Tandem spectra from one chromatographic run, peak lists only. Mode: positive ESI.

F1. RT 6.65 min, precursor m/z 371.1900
m/z | intensidade
:-: | :-:
354.7847 | 4
354.1666 | 68
353.2173 | 12
326.7920 | 5
326.1627 | 100

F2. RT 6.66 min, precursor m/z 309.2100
m/z | intensidade
:-: | :-:
292.2915 | 5
291.2417 | 100
277.2179 | 5
273.1682 | 13
267.1951 | 5
263.2201 | 13
253.1675 | 9
252.2796 | 4
251.1508 | 18
249.2205 | 11
239.2837 | 4
235.2179 | 6
225.1330 | 9
221.0836 | 5
209.1779 | 4
208.1905 | 5
207.1440 | 6
195.0173 | 5
193.1504 | 6
183.1815 | 7
181.1610 | 4
140.1799 | 6
123.1450 | 12
109.0776 | 6

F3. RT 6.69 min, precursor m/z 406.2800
m/z | intensidade
:-: | :-:
389.1657 | 42
388.2573 | 58
387.2817 | 12
378.3431 | 22
374.2594 | 6
370.2608 | 13
361.1827 | 48
360.2052 | 69
346.3143 | 4
343.2107 | 15
322.2166 | 5
306.3054 | 5
304.1738 | 100
292.2213 | 6
276.1834 | 5
206.0718 | 6
99.0592 | 5
97.0534 | 4

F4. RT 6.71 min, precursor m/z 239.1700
m/z | intensidade
:-: | :-:
221.1987 | 100
220.1820 | 43
203.1563 | 16
197.2390 | 5
193.1704 | 6
183.1091 | 4
181.1716 | 12
179.1578 | 5
166.1441 | 5
165.1298 | 5
163.1358 | 17
140.1453 | 37
139.1235 | 5
126.1217 | 14
123.0373 | 6
115.0907 | 7

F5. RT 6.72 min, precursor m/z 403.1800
m/z | intensidade
:-: | :-:
386.1874 | 21
385.2479 | 100
384.3038 | 20
371.3119 | 7
367.2886 | 6
358.2652 | 22
357.2230 | 32
356.2605 | 5
347.3040 | 5
345.2444 | 4
343.2813 | 7
340.2632 | 7
339.3258 | 8
329.2971 | 6
319.1966 | 4
318.2611 | 8
315.2630 | 4
283.1731 | 8
267.1319 | 16
266.1362 | 10
265.0668 | 9
233.1609 | 5
169.0927 | 4
138.1540 | 11

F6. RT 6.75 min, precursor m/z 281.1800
m/z | intensidade
:-: | :-:
263.1974 | 100
249.1623 | 5
245.1624 | 13
239.1328 | 9
235.1605 | 12
223.1688 | 13
221.1310 | 8
207.1392 | 4
123.0396 | 6

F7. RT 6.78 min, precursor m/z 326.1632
m/z | intensidade
:-: | :-:
311.2196 | 8
309.2668 | 22
308.2460 | 77
307.2840 | 4
298.2863 | 13
294.2820 | 13
291.2342 | 5
290.3074 | 7
281.2058 | 14
280.2937 | 4
270.3128 | 6
268.2704 | 6
266.1956 | 4
263.1230 | 5
252.1132 | 14
243.7726 | 5
243.1476 | 100
242.0658 | 7
195.1250 | 5
180.1726 | 5
156.0774 | 4
141.0926 | 5
140.1362 | 7
136.9749 | 5
113.1357 | 4

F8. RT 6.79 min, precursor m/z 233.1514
m/z | intensidade
:-: | :-:
216.2603 | 5
215.1899 | 100
205.1935 | 30
203.0746 | 5
191.1338 | 14
189.1869 | 14
187.1481 | 23
175.1732 | 18
173.2156 | 15
169.1681 | 8
161.1629 | 4
149.1133 | 9
147.1604 | 5
135.0490 | 9
111.1284 | 15

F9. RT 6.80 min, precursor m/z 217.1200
m/z | intensidade
:-: | :-:
199.2285 | 59
189.1419 | 100
176.0791 | 4
175.1433 | 52
173.1985 | 13
161.1505 | 42
159.1358 | 23
157.1793 | 11
149.0836 | 23
147.1408 | 10
135.1812 | 5
74.0570 | 10

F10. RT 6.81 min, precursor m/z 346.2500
m/z | intensidade
:-: | :-:
346.2526 | 69
331.3180 | 5
329.1705 | 100
328.2646 | 71
314.2173 | 10
311.2501 | 12
310.2690 | 5
301.2402 | 19
300.3090 | 5
295.2749 | 10
290.0834 | 10
288.2725 | 5
286.1850 | 6
285.3107 | 4
283.1378 | 28
272.2007 | 9
269.2530 | 7
265.2141 | 5
263.2489 | 8
262.2658 | 11
258.1893 | 6
255.1487 | 7
246.1848 | 5
244.2105 | 5
216.1945 | 16
195.2226 | 4
182.9691 | 6
169.1542 | 7
141.1402 | 6
123.1139 | 5
113.0252 | 13
111.1313 | 4
99.0788 | 5

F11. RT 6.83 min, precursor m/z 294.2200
m/z | intensidade
:-: | :-:
277.2560 | 20
276.2173 | 100
262.2460 | 6
258.3024 | 13
249.2656 | 7
248.2035 | 4
240.2904 | 12
238.2333 | 8
234.2478 | 8
220.1971 | 7
210.1868 | 18
209.2446 | 6
193.1812 | 9
192.0933 | 8
190.2072 | 4
178.1728 | 7
164.1957 | 5
124.1293 | 7

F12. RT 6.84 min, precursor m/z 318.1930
m/z | intensidade
:-: | :-:
301.1056 | 32
300.2123 | 52
299.2066 | 13
283.2118 | 6
273.3085 | 7
272.3121 | 8
271.2352 | 4
262.0919 | 15
260.2155 | 7
259.2710 | 6
258.0565 | 8
255.2732 | 20
244.1840 | 4
241.1423 | 6
237.2285 | 67
235.1647 | 4
234.2538 | 11
225.1975 | 5
204.1787 | 5
171.0364 | 100
169.0171 | 32
153.1112 | 10
127.0456 | 13
125.0357 | 4
123.1192 | 7
113.0145 | 23
111.0877 | 8
107.0665 | 4
99.1325 | 5
97.0193 | 10

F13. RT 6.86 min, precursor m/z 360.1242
m/z | intensidade
:-: | :-:
360.1241 | 100
342.2177 | 11
342.1138 | 1
330.2162 | 1
318.2173 | 3
318.1845 | 1
286.1549 | 3
286.0509 | 2
277.1547 | 4
277.0505 | 10
276.1706 | 4
276.0665 | 12
259.1441 | 1

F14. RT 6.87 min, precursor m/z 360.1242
m/z | intensidade
:-: | :-:
343.1913 | 17
342.2358 | 100
325.2439 | 5
318.2196 | 6
316.1929 | 7
315.2981 | 10
297.1081 | 13
286.2186 | 6
277.0575 | 21
276.2266 | 10

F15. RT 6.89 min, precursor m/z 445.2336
m/z | intensidade
:-: | :-:
429.1229 | 84
428.3235 | 21
427.2989 | 74
426.4200 | 19
415.4028 | 12
413.3179 | 40
412.3676 | 10
411.3900 | 8
409.3831 | 9
400.2835 | 31
399.3393 | 14
387.3880 | 19
386.4572 | 11
385.3473 | 21
382.3438 | 26
381.3302 | 23
377.3490 | 67
376.3481 | 65
372.3333 | 10
371.3121 | 14
369.2938 | 8
361.2974 | 17
357.2318 | 14
343.2155 | 8
341.1468 | 7
329.2435 | 45
313.2927 | 12
311.2423 | 8
296.1610 | 30
295.2450 | 100
269.1633 | 12
255.1214 | 20
253.2363 | 17
239.1551 | 25
197.0761 | 11
195.0960 | 20

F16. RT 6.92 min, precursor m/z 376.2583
m/z | intensidade
:-: | :-:
361.2027 | 12
359.1600 | 38
358.2614 | 100
357.2902 | 4
346.3071 | 7
344.2635 | 7
341.2373 | 13
340.2360 | 5
331.2569 | 26
325.2222 | 5
319.2744 | 4
318.2096 | 8
316.2340 | 7
313.1526 | 37
302.2577 | 8
295.2521 | 15
293.2458 | 9
292.2397 | 7
277.1904 | 60
229.0881 | 4
209.0774 | 43
191.0973 | 10
173.1617 | 4
157.0743 | 6
155.1416 | 4
153.0728 | 4
139.1076 | 4
137.1183 | 4
123.0828 | 7
113.0087 | 5
111.0592 | 5
100.0860 | 14
99.0401 | 7
96.9657 | 4

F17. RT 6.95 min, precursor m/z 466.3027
m/z | intensidade
:-: | :-:
421.8185 | 24
409.2537 | 100
388.2622 | 82
372.2265 | 42
321.0055 | 26
277.1760 | 35
269.7224 | 24
263.2653 | 24
140.1431 | 48
129.0660 | 33

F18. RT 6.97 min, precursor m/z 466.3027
m/z | intensidade
:-: | :-:
450.3576 | 5
449.3513 | 71
448.3853 | 28
437.2811 | 7
435.4226 | 15
431.4089 | 6
422.3074 | 46
421.3514 | 29
420.3611 | 49
419.3280 | 36
411.2525 | 15
410.2705 | 5
409.3044 | 56
408.3104 | 100
407.3625 | 34
404.3414 | 20
397.1475 | 7
394.2856 | 9
393.3214 | 12
391.4095 | 7
390.2701 | 68
389.2577 | 7
388.3325 | 86
379.3290 | 5
372.2670 | 77
365.2405 | 7
354.2587 | 8
353.3080 | 5
351.3095 | 5
349.2916 | 6
336.2804 | 7
335.2268 | 11
309.2453 | 5
295.1264 | 6
293.2492 | 8
291.1969 | 6

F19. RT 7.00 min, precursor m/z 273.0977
m/z | intensidade
:-: | :-:
255.1933 | 46
245.1555 | 9
231.2139 | 9
229.2794 | 4
227.1408 | 7
217.1985 | 6
215.1748 | 11
213.0728 | 100
203.0904 | 16
149.0880 | 6

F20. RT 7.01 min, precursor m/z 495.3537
m/z | intensidade
:-: | :-:
478.3530 | 7
477.2648 | 33
463.4213 | 6
450.3460 | 10
449.4715 | 4
448.3816 | 13
439.2885 | 9
437.4128 | 10
435.2750 | 9
432.3493 | 5
408.2656 | 100
390.3113 | 8
382.2758 | 4
372.2512 | 23

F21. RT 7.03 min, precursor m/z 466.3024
m/z | intensidade
:-: | :-:
449.2483 | 30
448.3994 | 94
447.4204 | 15
438.3213 | 5
434.3520 | 5
431.3228 | 6
430.3647 | 6
421.2745 | 61
420.4016 | 18
419.3348 | 53
418.2767 | 6
417.3223 | 4
410.1756 | 4
409.2293 | 8
408.3382 | 100
407.4351 | 8
406.3024 | 7
403.3303 | 20
392.2689 | 9
390.4015 | 8
389.3468 | 6
385.3395 | 6
379.3780 | 11
378.4200 | 5
364.2815 | 4
353.2911 | 9
293.2925 | 4
157.0892 | 5
123.0914 | 10
115.1572 | 4

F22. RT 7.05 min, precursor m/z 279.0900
m/z | intensidade
:-: | :-:
261.1571 | 100
260.1804 | 8
243.2015 | 12
233.0973 | 9
221.1872 | 22
219.2070 | 5
217.1919 | 5
205.0923 | 9
203.1059 | 7
195.1837 | 5
193.0381 | 8
164.1373 | 11
149.0717 | 8
123.0803 | 8

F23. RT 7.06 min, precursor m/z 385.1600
m/z | intensidade
:-: | :-:
368.2523 | 17
367.2516 | 61
265.1695 | 16
249.1518 | 100
231.1646 | 5
119.0625 | 11

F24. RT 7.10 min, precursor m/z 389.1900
m/z | intensidade
:-: | :-:
372.1861 | 9
371.2202 | 45
370.2551 | 13
361.2578 | 7
357.1098 | 6
353.2504 | 6
344.2666 | 7
343.2697 | 4
333.1969 | 55
331.3074 | 5
330.2704 | 5
329.2655 | 7
326.2981 | 8
325.2436 | 4
305.2588 | 4
288.2560 | 9
287.1918 | 5
283.0890 | 61
282.0889 | 28
281.1116 | 8
271.1277 | 6
267.0962 | 8
266.1804 | 6
265.1746 | 26
264.0704 | 16
263.0735 | 6
235.0588 | 7
233.9999 | 6
145.0366 | 6
129.0010 | 6
128.0061 | 8
126.9813 | 15
119.0849 | 5
107.0555 | 17
106.0467 | 59
105.0289 | 100

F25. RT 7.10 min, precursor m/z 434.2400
m/z | intensidade
:-: | :-:
406.3304 | 8
389.1865 | 10
388.2607 | 4
292.2017 | 27
147.0647 | 4
143.0700 | 9
129.0543 | 5
122.0680 | 19
121.0647 | 29
115.0753 | 26
107.0764 | 10
106.0732 | 57
105.0699 | 100

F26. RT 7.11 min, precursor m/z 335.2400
m/z | intensidade
:-: | :-:
318.1945 | 6
317.1733 | 100
307.1973 | 14
303.1124 | 10
299.2086 | 15
293.2093 | 10
289.2311 | 6
277.1698 | 34
275.2361 | 9
259.1173 | 5
252.2021 | 5
251.1070 | 57
250.1239 | 9
247.1809 | 5
233.0991 | 14
197.1361 | 7
195.0948 | 5
181.0933 | 6
179.0573 | 4
149.1618 | 6
123.0965 | 10

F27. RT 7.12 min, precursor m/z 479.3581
m/z | intensidade
:-: | :-:
463.0453 | 6
462.3832 | 100
461.5163 | 12
444.3975 | 9
434.3532 | 26
433.3870 | 5
416.3788 | 9

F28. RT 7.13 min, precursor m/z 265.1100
m/z | intensidade
:-: | :-:
247.1845 | 100
246.2082 | 9
237.1690 | 6
236.2058 | 4
235.2162 | 6
233.0892 | 5
229.1971 | 10
223.0946 | 9
219.1888 | 20
207.1716 | 9
205.1440 | 7
201.1733 | 6
191.2218 | 8
189.2010 | 5
153.1693 | 4
151.1021 | 6
149.0075 | 13
137.0564 | 9
129.0473 | 37
123.0816 | 7
119.0661 | 27
111.0237 | 7
109.1364 | 5
81.0658 | 9

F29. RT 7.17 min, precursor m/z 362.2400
m/z | intensidade
:-: | :-:
346.0172 | 6
345.1855 | 69
344.2217 | 100
343.2484 | 13
334.2799 | 6
330.2934 | 9
327.3989 | 7
326.3351 | 7
320.2249 | 10
317.2703 | 7
315.2376 | 11
305.3065 | 5
304.2725 | 32
302.2016 | 5
299.2615 | 15
293.1960 | 7
292.1626 | 25
291.1898 | 20
288.1492 | 9
279.0933 | 38
278.0952 | 8
248.0653 | 17
247.1466 | 51
215.1462 | 6
209.2252 | 5
195.1517 | 5
169.0609 | 10
157.0211 | 13
141.1074 | 12
123.0805 | 20
115.0746 | 6
112.9796 | 10
111.0420 | 5
109.0917 | 7
99.0473 | 12
96.9995 | 10

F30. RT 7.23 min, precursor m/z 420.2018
m/z | intensidade
:-: | :-:
403.2536 | 100
402.3246 | 39
389.2861 | 10
388.3216 | 17
385.2007 | 8
384.1726 | 4
375.3661 | 33
374.3046 | 27
362.3163 | 4
357.3452 | 6
336.2024 | 10
320.2491 | 4
318.2849 | 7
292.1982 | 34
283.1284 | 13
144.0869 | 5

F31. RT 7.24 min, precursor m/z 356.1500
m/z | intensidade
:-: | :-:
341.2654 | 5
339.1615 | 34
338.2693 | 100
337.3091 | 20
328.4020 | 4
324.2098 | 6
321.2680 | 14
320.2963 | 7
312.2688 | 4
311.1920 | 93
300.3062 | 12
297.2874 | 6
296.1795 | 5
295.1271 | 5
294.1265 | 5
293.1601 | 68
283.2464 | 8
282.1121 | 11
281.1980 | 5
275.3264 | 7
273.0712 | 12
272.0656 | 12
269.2400 | 5
268.2144 | 7
256.1772 | 10
255.1877 | 4
254.1454 | 7
253.1051 | 13
243.1775 | 5
228.2038 | 12
226.1884 | 6
211.1532 | 6
198.2308 | 6
183.1731 | 7
140.1411 | 6
123.0608 | 5

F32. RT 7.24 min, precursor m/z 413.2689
m/z | intensidade
:-: | :-:
396.1394 | 30
395.2562 | 32
394.3166 | 18
381.2543 | 6
377.2368 | 5
368.2188 | 100
367.2605 | 7
355.2759 | 7
353.1740 | 8
350.3303 | 4
339.2070 | 5
326.1742 | 32
313.3071 | 7
255.1716 | 5
201.9936 | 4
88.1004 | 81

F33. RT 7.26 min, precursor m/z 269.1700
m/z | intensidade
:-: | :-:
252.1596 | 8
251.1714 | 100
241.1847 | 5
234.1786 | 5
233.2145 | 22
223.1961 | 13
211.2172 | 8
209.1418 | 8
195.0900 | 5
169.1277 | 5
155.1559 | 6
140.1110 | 11
125.1635 | 4
123.0696 | 16
121.0700 | 5
99.1114 | 10

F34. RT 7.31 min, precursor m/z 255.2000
m/z | intensidade
:-: | :-:
238.0468 | 5
237.1924 | 100
219.2402 | 11
209.0546 | 5
195.1572 | 13
191.1910 | 5
154.0869 | 12
113.0421 | 5

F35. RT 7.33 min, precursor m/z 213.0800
m/z | intensidade
:-: | :-:
196.1302 | 5
195.1749 | 78
185.0536 | 100
177.1288 | 10
167.0083 | 54
157.0732 | 5
155.1032 | 4
153.1432 | 23
139.0840 | 4
138.1201 | 12
125.0611 | 6
98.1051 | 5

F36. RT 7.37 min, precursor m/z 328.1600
m/z | intensidade
:-: | :-:
311.2677 | 100
310.2598 | 99
293.1152 | 28
286.3046 | 6
283.2683 | 22
275.2392 | 8
271.2115 | 5
268.2205 | 10
265.3255 | 21
257.2820 | 6
256.1878 | 22
252.1789 | 6
245.1905 | 55
230.2267 | 5
227.2327 | 8
211.1359 | 6
185.1867 | 6
179.1582 | 21
155.1245 | 7
137.1610 | 4

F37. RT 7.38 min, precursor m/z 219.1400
m/z | intensidade
:-: | :-:
201.1100 | 100
191.1371 | 63
177.1096 | 16
175.0728 | 10
173.1222 | 22
163.0367 | 11
161.1252 | 15
159.1323 | 10
149.0683 | 19
135.0572 | 16
131.1568 | 4
107.1281 | 7

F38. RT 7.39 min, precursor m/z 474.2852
m/z | intensidade
:-: | :-:
457.3126 | 9
456.3150 | 11
429.3433 | 7
414.2833 | 12
413.3001 | 17
411.2790 | 7
400.4335 | 4
399.4054 | 7
387.2099 | 100
362.2800 | 10
361.3987 | 5
341.2336 | 9
283.2132 | 4
281.0643 | 5
267.1477 | 4

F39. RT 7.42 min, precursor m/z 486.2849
m/z | intensidade
:-: | :-:
469.3806 | 9
468.3407 | 27
467.3801 | 8
451.3674 | 6
441.2695 | 9
440.3316 | 6
428.2702 | 46
427.3968 | 4
426.2711 | 9
425.2991 | 13
423.3049 | 11
412.3401 | 4
411.3024 | 6
405.3018 | 5
387.2419 | 100
385.2676 | 7
384.2989 | 4
369.2398 | 7
353.2724 | 6
302.2726 | 5
295.1404 | 5
281.1188 | 6
279.2339 | 4
267.1381 | 5
100.1352 | 10

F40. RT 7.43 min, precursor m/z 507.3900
m/z | intensidade
:-: | :-:
462.3053 | 33
444.3022 | 100
376.2782 | 27

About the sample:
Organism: Homo sapiens
Mass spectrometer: LTQ Orbitrap Velos
Preparation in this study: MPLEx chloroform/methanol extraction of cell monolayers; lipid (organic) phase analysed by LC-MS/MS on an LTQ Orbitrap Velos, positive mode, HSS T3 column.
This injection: material: primary human airway epithelial cells; treatment: mock infection; time: 36 h; method: lipidomics LC-MS/MS positive mode, HSS T3 column, LTQ Orbitrap Velos
Dataset: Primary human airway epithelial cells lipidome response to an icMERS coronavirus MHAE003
